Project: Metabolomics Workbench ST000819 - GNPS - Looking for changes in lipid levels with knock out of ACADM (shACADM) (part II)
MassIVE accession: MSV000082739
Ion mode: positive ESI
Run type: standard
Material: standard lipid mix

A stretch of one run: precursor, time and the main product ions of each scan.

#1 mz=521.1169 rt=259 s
521.116[46.2]
504.306[6.2]
503.115[5.6]
460.877[8.3]
458.842[4.7]
400.985[4.0]
299.061[18.9]
297.085[17.0]
281.050[100.0]
223.061[89.7]
221.074[4.7]
207.031[41.9]

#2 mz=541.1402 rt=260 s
541.141[100.0]
524.116[90.5]
506.110[19.4]
418.048[3.6]
302.059[10.4]
301.058[11.7]
300.068[14.7]
299.079[6.2]
298.081[7.7]
284.048[44.5]
283.048[48.3]
282.050[49.0]
281.049[25.2]
226.062[30.5]
225.060[49.2]
224.064[62.2]
223.062[56.9]
210.030[14.4]
209.028[21.6]
208.031[19.1]
207.032[25.1]

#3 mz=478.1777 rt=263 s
478.177[7.2]
371.100[14.6]
355.070[10.3]
297.082[4.3]
281.051[9.5]
88.113[100.0]

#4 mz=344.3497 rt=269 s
344.349[100.0]
327.202[18.7]
327.077[81.4]
327.007[13.7]
251.046[3.5]
250.999[5.1]
233.033[3.3]
215.026[5.3]
174.990[5.8]
98.986[7.0]

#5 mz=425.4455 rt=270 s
425.448[31.7]
408.334[5.5]
407.258[4.7]
240.152[4.9]
239.146[10.1]
88.113[100.0]
88.077[8.0]

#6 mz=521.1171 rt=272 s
521.118[68.7]
503.100[17.9]
415.035[10.4]
400.981[21.1]
299.060[13.2]
297.081[13.2]
281.049[100.0]
265.016[4.2]
223.065[67.5]
207.032[30.8]
147.068[8.2]

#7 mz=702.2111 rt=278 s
702.209[100.0]
685.184[3.5]
667.173[16.7]
519.138[4.6]
445.118[50.1]
429.087[51.3]
371.100[69.4]
355.068[66.9]
341.016[30.0]
315.091[3.9]
297.081[12.2]
281.050[19.6]
266.998[12.0]
223.062[17.0]
207.031[4.0]

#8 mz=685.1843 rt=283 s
667.192[25.4]
667.164[22.6]
622.947[9.4]
445.120[78.5]
430.096[13.0]
429.083[100.0]
371.106[62.9]
355.067[90.0]
342.019[22.8]
341.023[52.4]
297.083[15.1]
281.051[11.5]
267.992[4.1]
266.999[21.5]
223.058[22.4]
221.086[13.0]
207.031[5.4]
147.067[13.7]

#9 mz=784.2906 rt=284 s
784.287[100.0]
767.147[1.0]
767.114[1.4]
749.108[0.9]
724.140[2.9]
724.112[3.1]
723.995[1.3]
689.081[5.1]
677.079[3.7]
673.073[1.0]
673.039[1.6]
673.001[1.0]
611.037[21.6]
599.037[2.3]
599.020[2.3]
522.959[7.4]
460.951[6.6]
197.073[1.7]
135.062[2.3]
100.112[11.8]
88.113[1.1]

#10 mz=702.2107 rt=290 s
702.212[100.0]
685.184[1.9]
667.174[11.3]
519.138[2.9]
445.119[31.7]
429.087[30.9]
371.100[42.1]
355.069[44.4]
341.017[17.8]
315.091[2.6]
297.082[6.9]
281.050[12.5]
266.998[6.7]
223.063[9.3]
207.031[2.0]

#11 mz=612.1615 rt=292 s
612.160[100.0]
595.136[23.1]
373.080[6.4]
371.100[42.9]
355.068[96.0]
299.061[12.3]
297.081[42.8]
281.050[91.5]
266.998[11.4]
223.062[21.0]
207.031[8.6]

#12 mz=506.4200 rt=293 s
506.416[84.0]
399.129[56.8]
281.049[10.0]
116.143[4.7]
88.113[100.0]

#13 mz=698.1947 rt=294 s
698.195[100.0]
681.214[3.9]
681.172[6.0]
663.168[4.0]
503.107[12.0]
503.084[3.1]
383.117[4.0]
341.015[3.0]
309.097[4.9]
281.048[16.1]
235.078[52.0]
221.081[3.6]
74.100[7.2]

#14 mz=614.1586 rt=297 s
614.163[100.0]
597.133[21.4]
507.081[4.4]
491.075[1.7]
489.058[2.8]
402.986[3.0]
375.083[1.9]
373.100[18.2]
372.093[3.3]
371.097[9.1]
357.067[37.3]
356.072[12.0]
355.071[20.6]
301.056[4.4]
300.065[3.0]
299.078[18.7]
298.084[6.2]
297.080[12.1]
283.047[28.7]
282.051[11.8]
281.049[26.3]
268.995[2.9]
266.991[2.3]
225.060[4.7]
224.059[2.1]
223.061[8.8]
207.032[4.0]

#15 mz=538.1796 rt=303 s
538.174[100.0]
521.129[17.3]
505.104[6.7]
431.106[7.8]
429.086[48.8]
371.104[6.6]
357.085[14.1]
355.070[94.7]
341.017[22.2]
297.080[8.4]
283.047[7.4]
281.050[44.0]
266.998[18.9]
223.063[17.6]
221.083[8.9]
209.046[6.2]
207.032[9.8]

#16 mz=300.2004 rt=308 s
283.262[32.8]
283.224[15.0]
283.179[100.0]
265.252[11.3]
265.216[13.4]
265.179[19.6]
247.243[7.0]
247.167[9.3]
187.001[6.7]
177.110[5.1]
133.085[9.3]
130.939[6.1]
89.061[6.6]
88.113[12.3]

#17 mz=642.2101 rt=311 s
607.162[5.7]
593.154[30.0]
577.125[12.2]
563.067[4.1]
505.103[8.0]
489.046[4.2]
445.116[21.4]
429.088[10.8]
400.979[5.2]
371.099[67.0]
355.067[100.0]
341.016[17.5]
297.085[6.0]
281.050[23.7]
266.997[11.3]
237.077[21.6]
223.062[10.3]

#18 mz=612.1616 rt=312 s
612.161[56.7]
595.135[28.8]
373.079[9.3]
371.100[5.7]
355.070[80.1]
299.061[10.8]
297.082[66.3]
281.050[100.0]
266.998[5.6]
223.063[26.8]
207.032[10.6]

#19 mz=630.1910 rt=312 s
630.187[100.0]
595.125[4.6]
445.118[7.7]
431.079[4.1]
429.084[8.5]
371.102[81.5]
357.061[7.0]
355.069[56.9]
299.076[6.5]
297.079[7.7]
281.050[15.0]
266.999[11.2]
223.065[10.7]
223.058[7.4]
207.034[7.7]

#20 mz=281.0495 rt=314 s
281.049[100.0]
266.992[1.0]
265.018[21.2]
263.234[1.4]
263.202[0.9]
250.964[1.0]
248.987[22.9]
246.139[1.3]
245.225[1.0]
239.151[1.2]
221.126[1.4]
207.030[3.4]
205.014[3.3]
203.002[1.0]
202.048[1.4]
190.998[2.2]
179.001[1.1]
150.024[1.4]
149.023[1.1]
100.974[1.0]
98.976[1.2]
73.047[1.8]

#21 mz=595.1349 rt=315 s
595.132[39.5]
490.867[5.2]
373.074[16.9]
371.095[8.3]
355.067[82.7]
299.064[10.4]
297.081[49.9]
281.049[100.0]
266.997[9.7]
223.063[15.9]
207.031[7.9]
59.064[4.3]

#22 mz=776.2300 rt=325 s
776.227[86.4]
741.192[42.0]
519.137[16.6]
503.106[43.2]
445.118[62.2]
429.087[59.8]
415.035[8.5]
389.110[9.2]
371.100[100.0]
355.068[71.4]
341.017[33.7]
297.082[19.4]
281.050[42.6]
266.998[13.5]
223.063[18.3]
207.031[4.4]

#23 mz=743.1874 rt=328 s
743.183[100.0]
683.290[2.9]
683.144[4.9]
681.054[1.9]
505.104[41.8]
504.098[20.9]
503.108[19.5]
431.090[15.4]
429.090[9.9]
429.081[2.1]
417.040[2.3]
416.043[2.3]
415.039[2.3]
371.105[3.6]
357.062[11.0]
355.073[11.9]
343.013[12.6]
342.029[2.1]
342.016[3.9]
341.017[16.1]
326.961[2.7]
283.072[4.2]
283.048[15.8]
282.050[5.5]
281.054[21.7]
222.079[2.8]
221.086[4.4]
147.065[5.1]

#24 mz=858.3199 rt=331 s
823.142[5.3]
798.145[15.3]
763.074[8.5]
751.100[7.3]
747.060[4.5]
685.053[100.0]
673.046[15.9]
596.982[32.9]
534.968[49.6]
522.967[5.8]
460.947[4.4]
135.062[5.6]
100.113[50.6]
88.113[4.4]

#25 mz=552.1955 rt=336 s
552.192[54.8]
445.122[47.3]
429.093[9.7]
371.100[35.5]
355.070[100.0]
341.019[12.8]
281.050[34.9]
266.996[9.2]
221.082[6.0]

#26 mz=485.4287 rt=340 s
485.426[100.0]
483.904[2.1]
425.270[3.9]
88.111[4.1]
59.063[33.2]

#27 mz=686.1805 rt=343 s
686.179[100.0]
445.118[6.2]
429.086[11.0]
371.100[59.3]
355.069[64.4]
341.017[6.5]
297.081[5.4]
281.050[13.4]
266.998[8.1]
223.062[6.3]

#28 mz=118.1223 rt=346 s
118.123[94.9]
101.121[12.0]
100.113[6.2]
86.098[100.0]
74.062[4.9]
72.083[17.2]
58.068[20.1]

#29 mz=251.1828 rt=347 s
234.215[4.4]
233.188[5.5]
233.116[17.7]
209.182[6.1]
205.122[11.9]
205.081[5.4]
190.998[4.6]
177.055[24.9]
167.138[5.1]
149.058[11.5]
149.023[100.0]
121.027[11.4]
117.091[5.6]
102.128[4.5]
59.053[7.6]

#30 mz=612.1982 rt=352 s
612.191[100.0]
595.137[5.5]
505.121[2.6]
503.104[6.4]
487.061[4.3]
457.009[3.2]
429.087[22.9]
371.101[18.3]
357.073[9.8]
355.068[55.5]
341.016[12.0]
297.080[7.0]
281.051[28.0]
266.997[7.6]
223.062[7.5]
221.083[2.9]
207.031[3.3]

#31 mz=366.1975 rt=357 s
366.198[34.0]
349.291[5.9]
284.293[4.4]
279.094[100.0]
201.043[6.9]
88.112[37.6]

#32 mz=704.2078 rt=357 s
704.207[100.0]
445.120[17.0]
429.091[12.4]
373.102[2.9]
371.102[34.6]
357.067[3.8]
355.069[34.8]
341.028[2.8]
341.011[7.1]
297.085[4.4]
281.052[8.2]
266.999[6.9]
223.064[8.3]
207.031[2.5]

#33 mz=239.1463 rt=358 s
222.156[25.0]
222.134[31.2]
221.165[10.0]
221.144[5.0]
209.098[4.8]
197.133[7.1]
197.086[40.0]
170.084[9.8]
169.096[6.5]
169.084[4.4]
163.074[100.0]
155.045[21.9]
152.072[10.3]
133.078[7.7]
127.051[14.2]
123.080[5.6]
113.029[5.3]
105.034[46.9]
102.089[5.1]
95.095[6.5]
88.111[7.9]
81.073[6.0]
77.041[5.9]

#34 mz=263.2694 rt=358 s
263.269[32.2]
203.115[9.8]
203.070[6.8]
146.158[4.7]
143.056[13.0]
143.020[8.3]
132.138[100.0]
104.992[4.3]
101.010[11.5]
86.098[13.3]

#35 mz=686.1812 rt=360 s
686.179[78.3]
669.150[6.2]
429.087[14.6]
373.078[6.9]
371.100[90.2]
355.069[100.0]
341.016[4.4]
297.082[12.5]
281.050[25.3]
266.998[12.9]
223.063[14.8]
207.031[4.7]

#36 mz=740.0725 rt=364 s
740.070[37.2]
681.499[60.4]
680.495[100.0]
557.508[30.2]
556.502[67.6]

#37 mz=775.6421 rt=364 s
775.640[16.6]
717.587[100.0]
184.073[22.4]

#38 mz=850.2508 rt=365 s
850.245[100.0]
815.210[49.9]
593.156[3.7]
577.125[10.9]
519.137[13.6]
503.106[21.8]
463.129[3.9]
445.119[64.7]
429.087[51.3]
415.036[6.5]
389.111[3.9]
371.100[93.0]
355.068[89.2]
341.017[28.6]
297.082[14.3]
281.050[30.4]
266.998[12.2]
223.063[13.0]
221.083[5.7]

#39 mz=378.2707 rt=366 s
378.273[100.0]
369.266[27.3]
361.277[2.2]
361.220[1.7]
360.259[1.1]
343.228[1.6]
318.198[2.1]
308.229[2.0]
264.269[15.2]
259.153[1.4]
257.967[3.3]
222.020[3.0]
184.073[4.2]
166.056[1.1]
162.947[17.1]
136.931[2.0]
118.923[4.4]
107.089[1.8]
95.087[1.4]

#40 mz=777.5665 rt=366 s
777.561[12.5]
747.552[4.3]
739.569[6.9]
719.593[100.0]
718.592[13.4]
185.075[4.4]
184.073[16.4]
